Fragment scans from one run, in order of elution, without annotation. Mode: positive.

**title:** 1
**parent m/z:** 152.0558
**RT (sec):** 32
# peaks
89.0578   10
93.0678   9
97.9909   3
103.0511   4
107.0669   5
110.0058   5
121.0455   7
121.0647   42
121.0949   6
122.0660   11
125.0330   5
128.0220   6
133.0845   4
134.9937   8
135.0238   4
152.0564   100

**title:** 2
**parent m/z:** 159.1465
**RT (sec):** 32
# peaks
84.0845   6
86.0597   17
86.0960   16
90.9469   7
100.0743   5
106.9898   13
114.9095   7
135.9423   5
142.1222   10
154.0856   7
159.1490   100

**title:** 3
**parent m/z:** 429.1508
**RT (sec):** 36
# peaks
99.0437   5
106.0476   7
110.9779   5
132.0986   8
136.0587   7
145.0640   8
158.0969   6
164.9286   6
175.0781   7
198.0383   7
201.0624   7
222.9898   6
226.0669   100
226.1365   4
227.0760   24
228.0637   7
229.1142   9
233.9812   6
238.0958   6
266.0731   5
266.1184   6
268.1021   8
270.0456   7
270.0985   6
275.1328   4
291.3365   9
315.1309   5
316.1182   8
318.0090   8
334.1299   4
337.0697   7
353.9858   7
383.9584   6
396.1061   7
405.8253   5
427.1257   10

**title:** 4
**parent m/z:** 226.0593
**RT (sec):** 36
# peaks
101.0562   28
108.0430   100
123.0962   61
125.0724   38
126.0515   40
128.0385   50
136.0759   47
145.9286   38
151.0937   28
152.0802   24
161.0544   33
163.0823   31
176.0243   26
179.1173   26
180.1191   28
181.1044   32
184.9585   28
193.8051   43
197.0927   38
201.8669   32
201.9393   33
202.0414   64
202.8090   28
202.9351   53
208.0523   32
209.0891   39
209.1414   71
210.0988   26
220.0081   32

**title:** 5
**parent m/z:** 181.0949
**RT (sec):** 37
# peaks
84.9593   4
113.9642   9
115.9813   5
131.9782   11
136.0730   10
137.0410   5
139.9639   7
141.9474   9
157.9726   4
158.9751   7
159.9650   8
163.0873   9
165.0355   6
170.8725   4
181.0965   100

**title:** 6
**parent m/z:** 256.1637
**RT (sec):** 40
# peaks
93.0700   6
116.0058   7
121.0873   7
124.0749   7
138.0674   10
142.0889   10
164.0946   5
172.0052   6
172.0993   7
183.1141   5
185.9262   8
202.8539   8
203.9279   6
210.1129   5
214.2139   10
221.1169   5
231.0967   7
238.1213   8
246.9007   5
251.1391   7
252.0115   10
252.9467   5
256.1663   100

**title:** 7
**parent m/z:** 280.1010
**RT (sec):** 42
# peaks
84.0430   26
85.0481   5
87.0409   4
102.0557   6
104.0498   15
113.0574   4
122.0600   3
130.0476   13
131.0179   5
133.0322   60
137.1356   4
150.0577   100
151.0602   5
152.0540   3
153.0414   5
166.9586   4
175.0912   4
185.0904   3
191.0863   3
202.0829   4
216.0743   8
220.9378   3
231.1010   3
232.0926   6
233.1065   4
236.1185   3
256.2544   4
259.0648   4
260.8879   4
261.0920   6
262.0675   14
262.0942   4
270.8893   5
277.8453   5
278.0841   5
280.1045   13

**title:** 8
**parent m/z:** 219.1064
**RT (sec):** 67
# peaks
90.9768   21
100.0768   44
117.0718   21
144.0644   44
146.0555   13
158.0847   24
161.1008   20
172.0975   33
186.9859   23
194.9827   31
200.0846   36
210.9969   20
217.1051   100

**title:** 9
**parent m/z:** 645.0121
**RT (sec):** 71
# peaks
236.9924   45
242.0191   34
246.0708   66
330.9303   68
345.0995   47
389.3994   51
391.8486   57
404.3420   72
470.9319   38
494.7505   47
524.8905   100
554.7816   57
560.0692   38
566.0774   43
574.0560   43
580.0071   53
581.7761   55
582.2458   34
584.5982   62
598.2644   57
615.9431   43
622.7061   43
626.1481   40
642.3284   45

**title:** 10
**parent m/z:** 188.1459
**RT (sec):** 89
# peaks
86.0952   74
107.9453   10
114.0933   13
114.9700   16
128.1052   100
129.1082   7
131.1157   25
132.1231   6
145.1305   45
146.1346   8
153.9596   9
159.9688   13
163.9386   7
166.9843   5
169.1361   9
177.0230   6
177.9799   8
181.9509   33
182.9567   12
188.1472   25

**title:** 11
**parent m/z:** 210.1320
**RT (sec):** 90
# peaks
115.9875   31
168.0034   62
191.1252   100
198.9440   60

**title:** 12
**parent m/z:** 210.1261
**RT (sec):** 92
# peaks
75.0241   57
108.9877   86
128.1143   48
131.9316   50
210.1281   100

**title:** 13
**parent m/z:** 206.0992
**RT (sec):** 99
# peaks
76.9959   3
102.9703   2
105.0008   3
113.9559   2
118.0660   8
122.9424   3
128.9488   3
134.0559   3
137.0641   4
142.0592   3
143.0773   3
144.0807   10
144.9217   2
146.0590   39
146.9501   3
149.9848   3
159.0922   13
160.0944   4
170.0576   6
173.0925   4
188.0701   100
189.0768   4
195.0353   4
202.9752   4

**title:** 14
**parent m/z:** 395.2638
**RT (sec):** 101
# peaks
132.0801   6
160.0798   5
179.0700   5
200.1380   4
209.1252   100
210.1290   14
216.0433   5
225.1251   6
246.0763   6
250.0316   7
290.0016   5
320.0060   10
324.9240   4
330.8406   4
334.8756   6
344.0286   6
349.0481   5
349.8323   4
371.1084   6
375.3685   4
393.2621   6

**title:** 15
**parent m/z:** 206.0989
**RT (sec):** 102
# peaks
100.0742   2
104.0475   2
117.0543   2
118.0638   4
119.0704   2
120.0703   2
130.0628   3
132.0829   5
133.0854   2
142.0650   3
143.0715   5
143.9948   2
144.0816   10
145.0767   2
146.0085   2
146.0598   35
147.0646   4
158.9586   2
159.0946   3
161.0757   3
161.1317   3
164.9458   2
175.9973   2
177.0493   3
188.0705   100
189.0735   6
190.0680   3
195.9772   2

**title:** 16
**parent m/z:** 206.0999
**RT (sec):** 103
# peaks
78.8829   2
91.0551   5
118.0665   10
124.9682   3
130.0650   4
132.0844   6
142.0663   7
143.0737   7
144.0437   2
144.0804   16
146.0608   39
156.0742   2
159.0890   12
160.0881   3
170.0610   7
172.9480   2
188.0715   100
189.0721   13
190.0745   4
200.9873   2
201.0217   2

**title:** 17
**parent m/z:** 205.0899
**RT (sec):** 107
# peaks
113.8889   2
115.0525   3
117.0618   1
118.0653   12
119.0654   2
129.0631   1
130.0655   6
132.0820   5
133.0766   1
143.0664   2
144.0508   2
144.0822   5
146.0343   1
146.0603   27
147.0649   4
148.1009   1
149.1416   2
159.0933   5
170.0673   1
188.0704   100
189.0742   3
198.9983   2

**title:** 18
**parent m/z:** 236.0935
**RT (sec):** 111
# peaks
91.0523   4
101.0588   6
121.0620   6
131.9739   4
132.0791   4
133.0880   8
145.0880   10
146.0887   5
147.1117   5
160.0748   5
162.0901   21
171.0125   7
175.0378   4
175.1472   5
190.0857   100
191.0974   7
208.0696   7
209.7770   5
216.0824   6
219.0338   6
231.9361   6
236.0928   39

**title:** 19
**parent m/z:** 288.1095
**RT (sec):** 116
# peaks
85.0987   92
107.0447   63
111.0422   63
114.0918   87
157.0281   71
157.0560   47
158.0552   74
178.8845   76
180.8065   53
181.0752   71
195.0103   79
201.0345   66
237.9081   50
238.0196   45
243.0243   58
243.2194   58
245.0863   100
246.9438   61
257.0509   63
260.0688   84
265.0440   66
268.1122   76
269.0212   68
277.0543   61

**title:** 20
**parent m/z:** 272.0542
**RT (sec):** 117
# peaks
89.0630   16
99.0397   8
103.0391   7
104.0413   15
108.0460   15
133.0538   12
133.0853   37
149.0168   9
151.0912   10
184.0480   10
204.0146   7
207.1190   10
208.1257   10
209.0988   13
209.1921   12
211.0843   10
217.1094   9
227.0982   9
229.0978   10
235.1183   22
237.2192   9
253.1252   45
254.1095   10
254.1430   24
254.2467   9
265.1050   19
272.0581   100

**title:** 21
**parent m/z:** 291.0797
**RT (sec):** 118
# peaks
81.0721   4
99.0919   4
107.0888   5
132.0611   5
136.0801   5
140.1423   4
145.0169   4
161.0618   4
163.0615   4
166.0727   5
192.0643   3
197.0825   3
202.0826   3
205.9706   4
207.0567   5
209.0351   3
211.0966   4
216.8880   4
219.0496   4
231.0814   6
244.0976   4
245.0947   6
245.1175   3
246.1028   4
247.0522   5
247.1396   4
249.8805   5
265.0907   5
266.0979   5
266.9550   5
269.1605   6
273.0916   4
289.0917   100
289.1386   6
289.1772   9
291.0833   80

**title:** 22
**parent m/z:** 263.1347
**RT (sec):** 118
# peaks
76.0380   4
85.0456   3
113.1035   4
158.9224   3
160.9758   3
169.1233   3
174.0186   6
182.1050   3
187.0746   3
193.0767   2
205.0155   3
208.0955   5
219.1273   3
234.9505   3
235.1236   2
240.9084   3
254.0750   4
259.9382   2
261.1310   100
263.1341   43

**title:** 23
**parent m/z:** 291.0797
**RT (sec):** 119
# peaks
86.0975   2
133.0162   4
136.0791   3
144.0584   2
144.1044   3
150.0096   2
160.9887   2
169.0381   2
177.0449   3
189.0410   2
191.0709   2
196.0552   2
202.0307   2
203.0610   4
220.0218   2
225.0358   2
229.0245   2
230.0902   2
231.0800   5
242.0319   2
244.1151   3
245.1020   2
245.1475   2
250.1276   3
251.0863   4
256.9828   2
262.9812   2
265.0575   2
265.0916   2
268.0193   2
272.1168   3
275.0699   2
288.2873   3
289.0886   100
289.1766   6
291.0836   38

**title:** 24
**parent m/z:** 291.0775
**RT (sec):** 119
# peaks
85.0953   2
86.0963   2
97.9888   2
116.0710   2
132.1020   2
132.8705   2
133.0147   2
143.1180   3
159.0343   2
159.0770   2
165.0517   1
169.0865   2
170.0350   2
179.9950   2
189.1237   7
191.0628   2
203.0600   2
207.0511   1
222.0765   3
230.0265   2
231.0849   2
233.0663   2
244.1180   2
247.0950   2
249.0379   2
263.9249   2
266.0990   2
267.1139   2
275.0667   2
277.0336   2
278.9591   2
281.0495   1
281.9243   2
288.9474   2
289.0389   1
289.0874   100

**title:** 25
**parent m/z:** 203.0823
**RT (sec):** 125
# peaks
83.0469   5
110.0613   8
127.0475   14
128.1007   8
129.1112   8
137.9949   12
145.0612   6
147.1036   7
159.0676   10
174.0784   5
179.1031   7
181.9469   6
200.1180   9
203.0816   100

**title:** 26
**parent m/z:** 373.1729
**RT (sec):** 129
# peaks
107.0587   8
140.0458   10
168.9821   6
187.1151   6
204.0379   6
209.0641   6
209.1016   6
215.0947   6
223.1474   16
225.1417   7
226.9592   8
229.7888   6
230.0296   7
237.1404   6
239.1444   10
242.8705   8
247.9293   6
255.0955   7
263.0771   6
265.1169   7
271.1308   10
277.1152   6
283.1412   30
292.9601   6
295.0910   6
296.1230   6
303.1382   8
339.0129   9
339.0895   7
353.2048   6
354.1051   8
355.1613   7
359.0025   7
359.1639   8
371.1901   7
373.1735   100

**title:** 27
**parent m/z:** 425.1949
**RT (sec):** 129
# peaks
89.0599   5
96.0637   4
124.0738   5
125.0332   4
156.0679   6
178.0847   5
184.1686   5
214.1033   5
223.1401   100
224.1513   25
232.1156   10
234.1867   5
244.0138   5
247.0083   5
263.1394   4
272.1383   5
275.1507   5
284.0305   5
306.1858   4
313.1984   4
314.1175   5
331.2112   5
338.2113   5
340.1499   5
355.2139   5
371.2829   6
383.0987   6
383.1841   5
389.1704   33
390.1762   7
406.2780   5
407.1812   10
408.1779   5
409.1570   6
416.2308   5
423.2014   5

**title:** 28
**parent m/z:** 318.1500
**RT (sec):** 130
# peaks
110.0680   11
114.0891   8
125.0257   5
131.0581   7
137.1321   6
151.0831   5
156.0716   5
158.0154   6
162.0686   6
176.9970   6
184.0916   6
189.8871   8
198.9655   5
202.1161   7
203.8755   5
210.0730   4
216.1057   5
226.0845   7
227.0826   5
229.0954   4
231.0470   6
231.1338   6
237.1471   4
254.9274   6
259.1124   6
263.1508   6
288.1538   6
296.9963   4
300.1373   6
302.0869   6
303.1383   5
315.7502   4
316.1243   4
316.1509   5
316.2056   11
318.1537   100

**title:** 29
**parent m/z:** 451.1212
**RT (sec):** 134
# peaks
115.0818   9
124.0884   7
133.0872   10
139.0551   11
142.1658   8
151.0481   11
170.0284   12
178.1350   7
194.1224   11
211.1266   8
213.0810   7
215.1667   16
239.0854   9
240.1427   9
273.1557   8
283.1813   20
297.8880   7
305.1407   8
316.0560   11
324.8722   12
329.1399   8
332.1776   10
334.9854   7
335.1508   8
336.1472   8
357.0692   9
363.8353   8
376.0786   8
387.0835   10
431.1760   8
434.1559   14
434.1991   10
448.5093   11
449.1561   7
449.2430   7
451.1255   100

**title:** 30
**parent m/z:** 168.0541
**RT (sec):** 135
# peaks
84.9598   4
100.0351   4
113.0374   4
117.0415   4
126.0440   21
133.0179   3
135.0489   3
139.0505   11
139.9793   4
140.1115   2
143.9972   2
145.0151   2
146.0461   3
148.0566   11
148.9929   2
154.0582   4
155.0462   3
159.9765   3
160.0651   2
163.0340   5
165.9893   2
168.0557   100

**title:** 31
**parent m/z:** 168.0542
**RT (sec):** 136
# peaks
84.9625   4
100.0288   2
107.9564   1
113.0368   5
113.9611   1
117.0398   2
118.9988   2
119.0369   2
121.0789   1
122.0422   3
126.0434   11
126.1555   1
133.0308   1
134.0407   2
135.0521   2
139.0510   18
139.1448   1
142.0367   3
145.0150   1
146.0227   2
147.0389   2
148.0561   10
149.0934   1
151.0322   1
151.0970   1
151.9608   2
154.0536   2
155.0434   5
163.0215   1
168.0543   100

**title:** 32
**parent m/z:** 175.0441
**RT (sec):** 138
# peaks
87.0471   4
92.8962   4
104.0304   4
106.9900   4
126.0438   14
127.0461   5
133.0141   2
133.0363   5
142.0383   4
146.0412   23
151.0219   4
154.0316   5
155.0468   47
175.0446   100

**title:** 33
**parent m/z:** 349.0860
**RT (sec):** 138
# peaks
84.9577   4
116.0693   3
121.0618   5
121.1003   3
130.0539   4
135.0901   4
143.0744   3
163.0259   3
175.0250   3
177.0468   4
180.9998   4
189.9683   4
190.0497   4
193.0397   3
195.0501   4
196.0804   4
203.0603   3
207.0491   4
213.0679   3
215.9485   4
221.0657   4
225.0663   4
229.0942   3
237.1297   6
247.0909   4
265.0584   6
274.0460   3
291.0758   15
295.9544   4
302.1223   5
323.1021   4
328.1223   5
331.1303   4
347.1538   5
347.1940   5
349.0879   100

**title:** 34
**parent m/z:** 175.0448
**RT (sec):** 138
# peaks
100.9914   6
126.0431   6
132.9809   9
133.0311   13
133.1043   10
139.0474   8
146.0403   20
146.0970   6
155.0466   25
156.1005   10
156.9609   5
157.9987   6
172.0111   6
175.0432   100

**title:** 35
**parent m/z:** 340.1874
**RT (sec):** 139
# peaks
83.0655   9
117.0762   14
122.0716   11
125.1062   9
132.0977   11
136.0781   17
154.0872   11
156.0805   11
163.0924   9
168.0365   10
171.0844   8
172.0965   26
177.0687   10
179.0826   11
180.0750   8
191.0804   8
201.1088   10
205.1216   16
205.1433   12
222.0238   8
227.1143   9
251.1432   8
259.0089   8
268.1478   12
278.1450   8
278.1857   7
294.1689   12
295.0795   8
296.1906   25
299.3110   8
304.8432   8
307.0624   11
308.1045   7
313.1014   16
338.1130   8
340.1879   100

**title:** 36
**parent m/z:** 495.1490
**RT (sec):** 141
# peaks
119.0715   2
136.0483   2
173.1355   3
180.1036   2
187.0830   2
191.0578   2
195.0617   3
199.0316   2
199.0833   4
214.0909   3
238.1530   2
239.0864   4
244.1525   3
269.1199   2
286.1255   3
301.9815   2
303.0766   2
345.2345   3
345.7810   2
347.1802   3
349.2281   2
365.1325   2
380.1397   2
392.0833   2
407.0635   2
412.1578   2
417.9368   2
418.1785   2
425.0519   2
429.2523   3
476.2428   3
477.1474   2
479.2257   2
487.7967   2
493.1966   2
495.1485   100

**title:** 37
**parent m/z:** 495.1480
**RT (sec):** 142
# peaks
84.0822   3
136.9580   3
155.0800   2
164.0768   3
195.0665   4
196.0886   3
199.9749   3
203.1149   3
234.0390   2
241.9419   2
246.0108   2
252.1363   2
278.8388   2
289.1620   2
300.0790   3
314.1711   2
316.0843   3
331.1326   2
336.1303   2
337.1663   3
361.1962   5
375.1994   13
390.1683   2
390.7363   2
391.1908   2
396.1811   3
403.1124   4
416.6599   4
428.1813   2
441.2084   3
443.4786   2
459.2328   3
467.0970   2
476.1379   3
493.1663   3
495.1466   100

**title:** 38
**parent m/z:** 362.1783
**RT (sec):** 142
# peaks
83.0470   6
84.0449   6
85.0819   5
146.0925   6
158.1135   5
165.0709   7
172.0466   5
173.0490   5
187.0655   6
188.0758   8
198.0714   4
208.0059   7
217.0259   6
217.0581   4
221.1157   5
223.1003   5
229.0564   5
229.1149   7
231.1158   5
246.1040   4
259.0611   6
260.9958   9
268.0079   6
278.9743   5
289.1443   6
292.9532   10
303.0124   4
307.1791   7
328.7424   4
339.0375   4
343.1228   9
344.1538   5
344.2202   7
351.0056   5
360.1168   5
362.1803   100

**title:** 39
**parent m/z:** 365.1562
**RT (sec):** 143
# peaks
84.0422   2
101.0526   2
116.0682   2
139.1305   2
144.0806   2
150.0222   2
155.0649   2
171.1453   2
179.0733   2
182.0807   2
195.0787   2
199.1676   2
201.1273   2
207.0490   2
209.0953   2
231.0865   3
236.0739   2
243.0804   2
257.1096   5
273.0240   2
284.0916   2
285.1682   3
302.1137   2
311.0461   2
321.1198   2
325.1561   2
330.9740   2
345.1057   2
347.9674   3
350.1673   2
353.6546   2
359.9695   2
362.1100   4
363.1025   2
363.1624   23
365.1559   100

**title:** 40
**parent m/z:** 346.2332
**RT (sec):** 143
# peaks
87.0438   2
89.0592   40
90.0640   3
107.0700   1
131.0683   1
133.0849   48
134.0896   6
177.1119   18
178.1165   3
195.1252   1
221.1379   5
239.1468   3
283.1749   4
327.2010   100
328.2037   29
329.2069   5
344.2246   6

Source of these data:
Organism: Homo sapiens
Instrument: maXis
Study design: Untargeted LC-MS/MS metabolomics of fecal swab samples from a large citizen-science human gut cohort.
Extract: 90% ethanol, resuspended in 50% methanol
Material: feces
Clinical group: unhealthy (not otherwise specified)
Study: AmericanGut3K dataset
MassIVE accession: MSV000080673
